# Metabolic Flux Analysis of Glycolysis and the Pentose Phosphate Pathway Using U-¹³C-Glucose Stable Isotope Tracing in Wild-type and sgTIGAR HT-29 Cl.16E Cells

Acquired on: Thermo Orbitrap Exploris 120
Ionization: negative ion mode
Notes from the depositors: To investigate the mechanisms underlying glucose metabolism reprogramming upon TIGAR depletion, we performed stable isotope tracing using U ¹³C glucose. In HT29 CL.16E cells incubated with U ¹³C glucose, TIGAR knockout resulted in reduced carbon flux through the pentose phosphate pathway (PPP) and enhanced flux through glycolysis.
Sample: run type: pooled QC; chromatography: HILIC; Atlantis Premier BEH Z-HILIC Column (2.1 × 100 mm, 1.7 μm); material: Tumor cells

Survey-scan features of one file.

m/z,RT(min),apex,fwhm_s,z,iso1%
134.0472,5.89,4.6e5,2,-,-
336.8874,5.89,4.2e5,5,-,-
576.8052,5.89,2.3e5,4,-,-
203.0674,5.89,3.8e5,2,-,-
489.0732,5.89,2.0e5,2,-,-
116.9286,5.90,6.0e5,2,-,-
456.8462,5.90,4.3e5,5,-,-
272.8832,5.90,2.7e5,4,-,-
85.0295,5.90,5.6e5,1,-,-
134.8947,5.90,4.0e5,4,-,-
149.0092,5.90,3.3e5,4,-,-
121.0295,5.90,2.8e5,4,-,-
72.9931,5.90,2.6e5,9,-,-
194.9059,5.90,1.3e6,7,-,-
165.0193,5.90,4.2e5,3,-,-
260.8924,5.90,2.9e5,6,-,-
209.0302,5.90,2.5e5,2,-,-
238.9104,5.91,2.6e5,7,-,-
154.9656,5.91,4.2e5,4,-,-
203.0230,5.91,2.7e5,3,-,-
195.9058,5.92,2.1e5,6,1,11
168.9893,5.92,4.3e5,1,-,-
378.9812,5.92,2.9e5,3,1,8
71.0139,5.93,1.6e6,3,-,-
89.0244,5.93,6.6e5,4,-,-
134.8947,5.93,3.9e5,4,-,-
200.9546,5.93,2.1e5,7,-,-
289.0331,5.94,1.0e6,2,1,6
365.5200,5.94,2.3e5,2,-,-
112.9856,5.94,2.7e5,3,-,-
168.9893,5.95,4.4e5,2,-,-
605.1936,5.95,1.9e5,3,1,27
134.0472,5.95,5.4e5,2,-,-
364.9607,5.95,2.5e5,6,-,-
146.9660,5.96,3.3e5,4,-,-
319.0436,5.96,3.3e5,3,1,10
203.0231,5.96,2.8e5,3,-,-
342.8954,5.96,2.5e5,6,-,-
362.0507,5.96,5.2e5,3,1,12
282.9577,5.96,4.9e5,7,-,-
116.9286,5.97,6.3e5,5,-,-
138.9707,5.97,3.2e5,1,-,-
154.0622,5.97,2.4e5,6,-,-
178.9727,5.97,2.3e5,8,-,-
88.0404,5.98,5.2e5,4,-,-
74.0248,5.98,4.7e5,2,-,-
192.0230,5.98,3.3e5,1,-,-
336.0508,5.98,1.9e5,2,-,-
239.0166,5.99,5.8e5,6,-,-
134.0472,5.99,5.5e5,5,-,-
120.0125,5.99,3.8e5,5,-,-
178.9727,5.99,3.0e5,7,-,-
583.0606,5.99,2.3e5,2,-,-
154.0622,5.99,4.8e5,3,-,-
171.0410,5.99,4.1e5,1,-,-
241.0595,5.99,3.4e5,2,-,-
766.1270,5.99,2.3e5,6,-,-
73.0406,5.99,2.0e5,1,-,-
280.0356,5.99,7.4e5,6,1,9
185.0566,5.99,4.3e5,1,-,-
387.1174,5.99,2.6e5,3,1,16
71.0139,6.00,1.9e6,2,1,5
89.0244,6.00,1.0e6,3,-,-
112.0517,6.00,8.3e5,6,-,-
190.0551,6.00,1.4e6,2,1,6
169.0464,6.00,1.1e6,2,-,-
219.5625,6.00,2.1e5,3,2,25
527.1123,6.00,1.9e5,2,-,-
171.0411,6.01,9.2e5,2,1,7
153.0306,6.01,2.8e5,2,-,-
201.0709,6.01,2.4e5,5,-,-
851.2164,6.01,2.4e5,5,-,-
996.3261,6.01,2.3e5,4,1,40
425.1459,6.01,2.3e5,4,1,20
1012.2992,6.01,2.1e5,4,1,43
744.1449,6.01,2.0e5,6,1,26
114.0197,6.01,1.9e5,2,-,-
88.0404,6.01,9.5e5,3,-,-
122.9853,6.01,7.8e5,4,-,-
646.1678,6.01,7.5e5,5,1,20
173.0091,6.01,4.6e5,1,-,-
159.0775,6.01,4.3e5,2,-,-
73.0407,6.01,4.3e5,2,-,-
690.2163,6.01,3.4e5,5,-,-
209.0303,6.01,2.9e5,7,-,-
668.1505,6.01,2.6e5,6,-,-
453.0755,6.01,2.1e5,3,-,-
608.2120,6.02,1.7e6,4,1,19
185.0568,6.02,1.3e6,2,1,10
791.2782,6.02,9.9e5,4,1,31
128.0353,6.02,8.9e5,2,1,4
813.2605,6.02,6.5e5,5,-,-
192.0231,6.02,5.9e5,6,-,-
829.2340,6.02,4.9e5,4,1,26
974.3437,6.02,2.9e5,3,1,38
351.1041,6.02,2.3e5,2,-,-
769.1270,6.02,1.9e5,2,-,-
88.9880,6.02,1.9e5,3,-,-
630.1939,6.02,9.9e5,5,1,20
712.1972,6.02,4.1e5,7,1,33
728.1710,6.02,3.4e5,6,-,-
118.9926,6.02,2.3e5,50,-,-
424.9769,6.02,2.0e5,4,-,-
147.0299,6.03,3.9e5,8,-,-
175.0359,6.03,4.8e5,1,-,-
134.0178,6.04,1.2e6,2,1,5
74.0248,6.04,9.7e5,2,-,-
72.9931,6.04,5.5e5,9,-,-
168.9892,6.04,5.5e5,7,-,-
165.0405,6.04,2.3e5,11,-,-
112.0517,6.04,8.0e5,3,-,-
246.0731,6.04,6.8e5,2,1,12
116.9286,6.04,5.4e5,5,-,-
319.0436,6.04,4.1e5,3,-,-
118.0510,6.04,2.6e5,8,-,-
112.0122,6.04,1.9e5,6,1,12
175.0360,6.04,1.2e6,2,1,7
562.9725,6.04,3.3e5,3,1,20
545.1048,6.04,2.8e5,8,1,22
88.0404,6.05,1.0e6,2,-,-
529.1310,6.05,5.5e5,8,1,19
480.9821,6.05,5.0e5,3,1,11
133.0335,6.05,2.0e5,2,-,-
71.0139,6.05,1.5e6,5,-,-
146.0459,6.05,2.3e5,7,-,-
195.0510,6.05,2.3e5,11,-,-
112.9856,6.06,3.7e5,10,-,-
88.0404,6.06,7.9e5,2,-,-
750.1531,6.07,2.4e5,7,-,-
551.1130,6.07,2.0e5,6,-,-
154.0622,6.08,6.8e5,4,-,-
201.0255,6.08,1.8e6,23,-,-
204.9883,6.08,2.4e5,9,-,-
567.0869,6.09,3.0e5,6,-,-
89.0244,6.09,7.7e5,13,-,-
203.0231,6.09,3.0e5,5,-,-
482.1021,6.09,2.2e5,3,1,16
364.0820,6.10,2.5e5,2,1,18
130.0874,6.10,2.6e5,7,-,-
178.9727,6.10,2.4e5,3,-,-
112.0517,6.11,7.4e5,3,-,-
489.9936,6.11,2.6e5,4,1,13
134.8947,6.11,3.5e5,4,-,-
146.9660,6.11,1.9e5,4,-,-
319.0436,6.12,3.2e5,2,1,11
378.9813,6.12,1.9e5,2,-,-
199.0013,6.13,2.6e5,3,-,-
147.0299,6.13,2.2e5,2,-,-
349.0541,6.13,6.1e5,2,1,10
236.9880,6.13,6.6e5,8,-,-
513.0967,6.14,1.2e6,2,1,15
439.0963,6.14,1.1e6,3,1,20
173.0092,6.14,8.7e5,2,1,11
87.0087,6.14,5.3e5,8,-,-
112.0122,6.14,2.9e5,2,1,11
88.9880,6.14,2.0e5,2,-,-
356.9898,6.14,1.3e6,1,-,-
275.0079,6.14,1.1e6,1,1,6
216.9094,6.14,8.0e5,1,-,-
358.9477,6.14,3.0e5,1,-,-
378.9718,6.14,2.5e5,2,-,-
115.0035,6.15,1.1e6,2,-,-
174.9374,6.15,1.4e6,1,-,-
179.8826,6.15,9.3e5,2,-,-
116.9286,6.15,9.1e5,6,-,-
203.0230,6.15,2.5e5,2,-,-
377.9935,6.16,6.8e5,2,-,-
176.9169,6.16,4.9e5,1,-,-
617.8916,6.16,3.4e5,2,-,-
195.9269,6.16,3.3e5,2,-,-
79.9573,6.16,2.9e5,2,-,-
537.0637,6.16,2.9e5,2,1,14
576.7570,6.16,2.5e5,2,-,-
497.9428,6.16,2.3e5,2,-,-
236.8837,6.16,2.2e5,2,-,-
737.8412,6.16,2.2e5,2,-,-
156.9269,6.16,2.0e5,3,-,-
261.8347,6.16,1.9e5,1,-,-
97.9595,6.16,6.6e5,2,-,-
336.8589,6.16,5.3e5,2,-,-
456.8080,6.16,4.9e5,2,-,-
260.8395,6.16,3.4e5,2,1,18
218.9052,6.16,2.6e5,2,-,-
523.0479,6.16,2.5e5,3,1,25
118.9421,6.16,2.4e5,3,-,-
639.8723,6.16,2.2e5,1,-,-
238.8915,6.16,1.9e5,2,-,-
196.8853,6.17,1.5e6,2,-,-
197.8854,6.17,2.1e5,2,-,-
260.8733,6.17,2.0e5,3,-,-
136.8917,6.17,1.9e5,6,-,-
519.9244,6.17,1.9e5,2,-,-
78.9591,6.17,1.9e6,2,-,-
174.9374,6.17,1.5e6,1,-,-
116.9286,6.17,1.0e6,3,-,-
134.8947,6.17,6.6e5,5,-,-
393.0106,6.17,6.5e5,3,1,12
252.9147,6.17,3.8e5,3,-,-
708.0234,6.17,2.4e5,2,-,-
243.0180,6.18,1.0e6,2,1,8
200.9451,6.18,3.1e5,4,-,-
337.0405,6.18,2.1e5,3,-,-
294.9934,6.18,1.1e6,2,1,6
196.8948,6.18,7.2e5,1,-,-
293.9971,6.18,3.1e5,1,-,-
372.9707,6.18,2.4e5,1,-,-
229.0023,6.18,2.2e5,1,-,-
194.9059,6.18,1.8e6,2,-,-
173.0092,6.18,7.4e5,1,1,9
146.0459,6.18,5.4e5,1,-,-
129.0194,6.18,3.4e5,2,-,-
610.0569,6.18,3.2e5,2,-,-
314.9653,6.18,2.5e5,1,-,-
236.9880,6.19,8.5e5,2,1,3
235.9916,6.19,2.2e5,3,-,-
71.0139,6.19,6.1e5,3,-,-
201.0255,6.20,1.6e6,3,-,-
282.9577,6.20,2.1e5,2,-,-
146.9660,6.20,4.4e5,2,-,-
447.0626,6.20,3.1e5,3,1,17
195.9058,6.22,3.6e5,4,-,-
272.8832,6.22,2.6e5,3,-,-
168.9893,6.22,6.6e5,17,-,-
294.9934,6.22,3.8e5,1,-,-
241.0595,6.22,2.8e5,3,-,-
631.9425,6.22,3.1e5,3,1,30
284.9109,6.22,2.7e5,2,-,-
691.9643,6.22,2.6e5,9,-,-
211.0013,6.23,1.4e6,4,1,8
308.9783,6.23,9.3e5,3,-,-
112.0517,6.23,6.5e5,8,-,-
275.0079,6.23,5.7e5,4,-,-
244.9524,6.23,4.8e5,2,-,-
647.9157,6.23,3.9e5,7,1,26
226.9419,6.23,2.9e5,2,-,-
218.0129,6.23,2.9e5,3,-,-
130.0874,6.23,2.6e5,13,-,-
356.9897,6.23,2.0e5,1,-,-
550.4408,6.23,1.9e5,4,-,-
96.9601,6.23,1.7e6,1,-,-
549.9399,6.23,1.1e6,6,-,-
625.9345,6.23,7.9e5,5,-,-
262.9630,6.23,4.6e5,2,-,-
236.0234,6.24,1.4e6,3,1,10
539.4492,6.24,6.3e5,3,2,63
166.9751,6.24,5.1e5,2,-,-
610.9630,6.24,4.8e5,6,-,-
264.9757,6.24,3.2e5,3,-,-
669.9696,6.24,2.8e5,4,-,-
304.4705,6.24,2.2e5,3,2,58
421.0657,6.24,2.1e5,1,-,-
841.9338,6.24,2.1e5,3,2,72
217.0030,6.24,1.6e6,6,-,-
712.1612,6.24,9.0e5,2,1,32
607.9243,6.24,6.1e5,3,1,25
711.0218,6.24,5.4e5,4,1,31
508.0120,6.24,4.1e5,3,-,-
312.4637,6.24,3.7e5,4,-,-
535.9478,6.24,3.2e5,4,-,-
561.9081,6.24,3.1e5,4,-,-
814.9255,6.24,2.9e5,2,2,106
1046.4430,6.24,2.7e5,4,2,115
545.9325,6.24,2.2e5,3,2,44
789.4460,6.24,2.0e5,3,2,79
96.9696,6.25,1.7e6,2,-,-
565.9553,6.25,1.3e6,3,-,-
545.9683,6.25,5.8e5,3,1,20
278.8717,6.25,4.8e5,2,-,-
402.9949,6.25,4.7e5,5,-,-
265.1479,6.25,3.2e5,4,-,-
798.9302,6.25,3.1e5,2,-,-
447.9913,6.25,2.9e5,3,-,-
809.9183,6.25,2.8e5,3,1,49
482.9398,6.25,2.6e5,4,-,-
311.4692,6.25,2.6e5,2,-,-
427.8514,6.25,2.5e5,2,-,-
126.4978,6.25,2.3e5,2,-,-
272.4806,6.25,2.2e5,2,-,-
293.4586,6.25,2.0e5,3,-,-
296.8822,6.25,2.0e5,3,-,-
792.4461,6.25,1.7e6,4,2,65
96.9601,6.25,1.6e6,2,-,-
1034.9530,6.25,1.1e6,3,-,-
466.0021,6.25,9.6e5,3,1,21
538.9488,6.25,8.8e5,4,-,-
203.0866,6.25,8.3e5,4,-,-
803.4359,6.25,7.1e5,4,2,64
88.0404,6.25,5.1e5,8,-,-
1045.9416,6.25,4.9e5,4,1,62
1012.9833,6.25,3.7e5,4,-,-
346.0558,6.25,3.5e5,5,-,-
547.9452,6.25,2.8e5,3,-,-
293.4859,6.25,2.7e5,2,-,-
576.9461,6.25,2.6e5,2,2,60
158.9256,6.25,2.4e5,4,-,-
629.9058,6.25,1.9e5,3,-,-
202.0788,6.26,1.6e6,5,1,18
603.9564,6.26,5.4e5,4,-,-
202.0289,6.26,3.5e5,5,-,-
408.0114,6.26,3.3e5,4,-,-
611.9580,6.26,3.1e5,4,-,-
114.0561,6.26,2.8e5,23,-,-
534.4473,6.26,2.5e5,4,-,-
852.4209,6.26,2.4e5,2,-,-
841.4335,6.26,2.3e5,4,1,65
158.9391,6.26,2.2e5,3,-,-
551.9371,6.26,2.0e5,5,-,-
523.9902,6.26,1.9e5,2,-,-
235.9737,6.26,6.1e5,6,-,-
280.9493,6.26,5.8e5,3,-,-
545.4315,6.26,5.0e5,3,1,19
689.0545,6.26,4.2e5,5,-,-
800.4346,6.26,3.2e5,4,1,59
302.4639,6.26,2.7e5,4,-,-
135.0443,6.26,2.4e5,1,-,-
811.4248,6.26,2.1e5,5,2,95
810.4185,6.26,2.0e5,2,-,-
591.9813,6.26,2.0e5,3,-,-
799.4313,6.26,2.0e5,4,-,-
562.9060,6.27,1.6e6,5,1,13
1035.9546,6.27,5.2e5,3,1,53
626.9368,6.27,2.9e5,4,-,-
482.9958,6.27,2.4e5,16,-,-
524.9614,6.27,2.2e5,2,-,-
543.9444,6.27,3.9e5,7,-,-
550.9415,6.27,2.6e5,6,-,-
173.0091,6.27,7.7e5,4,-,-
481.0003,6.27,4.3e5,15,-,-
1035.4551,6.27,2.1e5,4,-,-
814.4276,6.28,3.6e5,5,-,-
165.0405,6.28,2.6e5,5,-,-
1005.4932,6.29,2.3e5,3,2,62
196.8949,6.29,1.1e6,6,-,-
625.9486,6.29,2.4e5,8,-,-
994.5043,6.29,2.2e5,3,2,84
115.0037,6.30,1.1e6,2,-,-
173.0091,6.30,9.4e5,2,-,-
476.5193,6.30,4.8e5,5,2,42
741.0076,6.30,3.4e5,3,2,74
730.0172,6.30,2.8e5,3,2,80
304.0609,6.31,4.6e5,3,-,-
976.0374,6.31,2.0e5,4,-,-
447.0626,6.31,1.7e6,4,-,-
954.0577,6.31,4.4e5,3,-,-
751.9978,6.31,3.1e5,3,-,-
487.5102,6.31,2.4e5,4,2,59
481.9978,6.31,2.0e5,3,-,-
254.9911,6.32,1.6e6,3,1,7
932.0764,6.32,3.6e5,3,1,24
272.0888,6.32,3.0e5,3,-,-
437.9917,6.32,2.8e5,2,-,-
354.9164,6.32,2.1e5,2,-,-
762.9897,6.32,2.0e5,4,2,67
132.0303,6.32,2.8e5,3,-,-
247.0572,6.32,1.4e6,3,1,9
113.0356,6.32,4.4e5,3,-,-
236.9880,6.32,3.8e5,9,-,-
185.0568,6.32,3.7e5,2,-,-
346.9824,6.32,2.4e5,2,-,-
320.0559,6.32,2.3e5,2,-,-
448.0663,6.32,2.2e5,4,-,-
360.0483,6.32,1.9e5,3,-,-
78.9591,6.33,1.5e6,5,-,-
469.0445,6.33,4.4e5,4,-,-
129.0194,6.33,5.1e5,6,-,-
88.9880,6.33,4.7e5,2,-,-
112.0517,6.34,6.0e5,1,1,8
549.9524,6.34,8.2e5,9,1,12
284.9110,6.34,3.2e5,3,-,-
226.9419,6.34,2.7e5,4,-,-
631.9567,6.35,2.4e5,5,1,17
303.0834,6.35,1.8e6,3,1,13
184.9857,6.35,1.3e6,3,-,-
96.9696,6.36,1.2e6,5,-,-
129.0194,6.36,5.3e5,1,-,-
650.1556,6.36,2.4e5,3,1,22
647.9314,6.36,2.4e5,5,-,-
171.9106,6.36,2.3e5,6,-,-
275.0174,6.36,1.2e6,4,-,-
317.0991,6.36,9.8e5,3,1,15
168.9894,6.36,5.3e5,1,-,-
115.0037,6.37,1.3e6,3,-,-
96.9696,6.37,1.2e6,2,-,-
88.9880,6.37,7.6e5,3,-,-
288.9497,6.37,3.1e5,9,-,-
85.0043,6.37,3.0e5,3,-,-
89.0244,6.38,4.9e5,4,1,7
112.0517,6.39,6.2e5,4,-,-
372.9707,6.39,2.0e5,7,-,-
376.0432,6.39,1.9e6,3,1,11
173.0092,6.39,1.5e6,6,-,-
294.9934,6.39,1.2e6,6,1,7
87.0087,6.39,9.4e5,9,-,-
398.0251,6.39,8.0e5,3,1,11
85.0295,6.39,5.8e5,9,-,-
293.9971,6.39,2.8e5,6,-,-
243.0623,6.39,2.6e5,4,-,-
336.0508,6.39,2.0e5,2,-,-
129.0194,6.40,6.5e5,4,-,-
731.1121,6.40,2.8e5,2,1,26
